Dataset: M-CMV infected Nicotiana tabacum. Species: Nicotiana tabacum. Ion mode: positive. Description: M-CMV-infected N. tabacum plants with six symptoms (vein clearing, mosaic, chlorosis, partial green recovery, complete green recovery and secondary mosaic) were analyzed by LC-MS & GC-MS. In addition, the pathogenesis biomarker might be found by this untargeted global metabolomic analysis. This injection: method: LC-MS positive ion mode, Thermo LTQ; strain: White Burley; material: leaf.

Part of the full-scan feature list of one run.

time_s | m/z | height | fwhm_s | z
346 | 331.2 | 5.1e5 | 2 | 1
347 | 681.9 | 4.8e5 | 3 | -
347 | 421.1 | 1.2e5 | 2 | 1
347 | 879.8 | 8.9e4 | 3 | -
348 | 228.3 | 8.7e4 | 2 | -
350 | 756.7 | 5.9e5 | 4 | 1
350 | 778.7 | 3.5e5 | 4 | 1
350 | 548.3 | 7.5e4 | 2 | 1
351 | 95.6 | 8.7e4 | 5 | -
351 | 804.7 | 2.6e5 | 4 | 1
351 | 782.1 | 7.8e4 | 3 | -
352 | 782.7 | 4.7e5 | 4 | 1
353 | 775.8 | 2.0e5 | 4 | 1
353 | 740.5 | 7.4e4 | 4 | 1
354 | 362.3 | 9.5e4 | 2 | 1
354 | 367.5 | 8.0e4 | 3 | 1
354 | 770.5 | 8.0e4 | 4 | 1
355 | 568.7 | 7.4e4 | 2 | 1
357 | 679.6 | 1.3e5 | 3 | -
358 | 680.3 | 7.2e5 | 3 | 1
358 | 663.6 | 5.1e5 | 3 | 1
358 | 685.7 | 1.5e5 | 3 | 1
358 | 301.3 | 9.3e4 | 4 | -
358 | 284.4 | 4.3e5 | 2 | 1
358 | 381.4 | 1.6e5 | 2 | 1
358 | 376.2 | 1.4e5 | 2 | -
358 | 306.5 | 9.9e4 | 2 | 1
359 | 939.8 | 6.6e5 | 3 | 1
359 | 934.5 | 1.9e5 | 5 | 1
360 | 797.7 | 5.7e5 | 3 | 1
360 | 792.4 | 2.8e5 | 3 | 1
360 | 391.2 | 3.5e5 | 2 | 1
360 | 310.4 | 9.9e4 | 2 | 1
360 | 413.5 | 9.4e4 | 2 | 1
361 | 770.4 | 2.6e5 | 4 | 1
361 | 388.1 | 1.3e5 | 2 | 1
361 | 736.6 | 1.2e5 | 3 | -
361 | 449.2 | 8.0e4 | 3 | 1
361 | 734.2 | 7.6e4 | 3 | -
362 | 739.0 | 1.2e7 | 3 | 1
362 | 376.3 | 7.8e6 | 3 | 1
362 | 381.4 | 3.8e6 | 3 | 1
362 | 359.3 | 5.2e5 | 3 | 1
362 | 796.0 | 1.4e5 | 2 | -
364 | 700.5 | 2.4e5 | 3 | 1
364 | 801.8 | 2.3e6 | 3 | 1
364 | 775.8 | 6.7e5 | 2 | 1
364 | 796.5 | 2.9e5 | 8 | 1
364 | 160.9 | 8.3e4 | 37 | -
365 | 180.9 | 7.6e4 | 5 | -
365 | 965.9 | 3.9e5 | 2 | 1
366 | 417.5 | 7.8e5 | 4 | 1
366 | 905.0 | 7.3e4 | 5 | -
367 | 810.5 | 2.7e6 | 4 | -
367 | 411.8 | 1.6e6 | 3 | 1
367 | 410.1 | 3.1e5 | 3 | -
367 | 826.7 | 2.9e5 | 3 | -
367 | 805.2 | 2.5e7 | 3 | -
367 | 395.3 | 1.7e7 | 3 | 1
367 | 811.2 | 1.7e7 | 3 | 1
367 | 806.9 | 1.4e7 | 3 | 1
367 | 801.1 | 2.1e5 | 3 | -
367 | 828.8 | 7.9e4 | 3 | 1
367 | 411.1 | 7.7e5 | 3 | -
367 | 409.4 | 2.3e5 | 2 | -
367 | 828.1 | 7.2e4 | 3 | -
368 | 826.1 | 1.8e5 | 4 | -
369 | 965.9 | 3.4e5 | 4 | 1
370 | 589.6 | 1.2e5 | 3 | 1
370 | 960.5 | 1.1e5 | 5 | 1
370 | 628.4 | 1.1e5 | 5 | 1
370 | 612.4 | 8.3e4 | 6 | 1
370 | 608.5 | 8.1e4 | 3 | -
370 | 609.8 | 1.5e5 | 4 | -
370 | 615.7 | 7.2e4 | 4 | 1
371 | 610.4 | 6.8e5 | 5 | 1
373 | 409.2 | 1.8e5 | 2 | 1
373 | 931.8 | 1.5e5 | 3 | 1
373 | 926.5 | 9.2e4 | 3 | 1
374 | 699.8 | 1.1e5 | 8 | -
374 | 800.5 | 7.6e4 | 5 | -
375 | 160.9 | 1.3e5 | 10 | -
375 | 654.4 | 9.1e4 | 4 | 1
375 | 700.5 | 3.5e5 | 9 | 1
376 | 632.4 | 7.7e4 | 4 | 1
377 | 186.9 | 1.3e5 | 6 | -
378 | 880.2 | 1.7e5 | 13 | -
378 | 205.1 | 8.3e4 | 22 | 1
379 | 86.9 | 1.8e5 | 13 | -
379 | 198.9 | 1.1e5 | 16 | -
379 | 93.0 | 8.9e4 | 17 | -
381 | 96.7 | 2.7e6 | 19 | 1
381 | 105.8 | 9.8e4 | 20 | -
383 | 195.5 | 3.1e5 | 3 | -
384 | 198.1 | 1.6e5 | 23 | -
384 | 195.9 | 2.9e5 | 23 | -
385 | 95.4 | 1.8e5 | 4 | -
386 | 115.9 | 1.3e5 | 22 | -
386 | 195.2 | 8.3e4 | 18 | -
389 | 96.0 | 5.1e5 | 9 | -
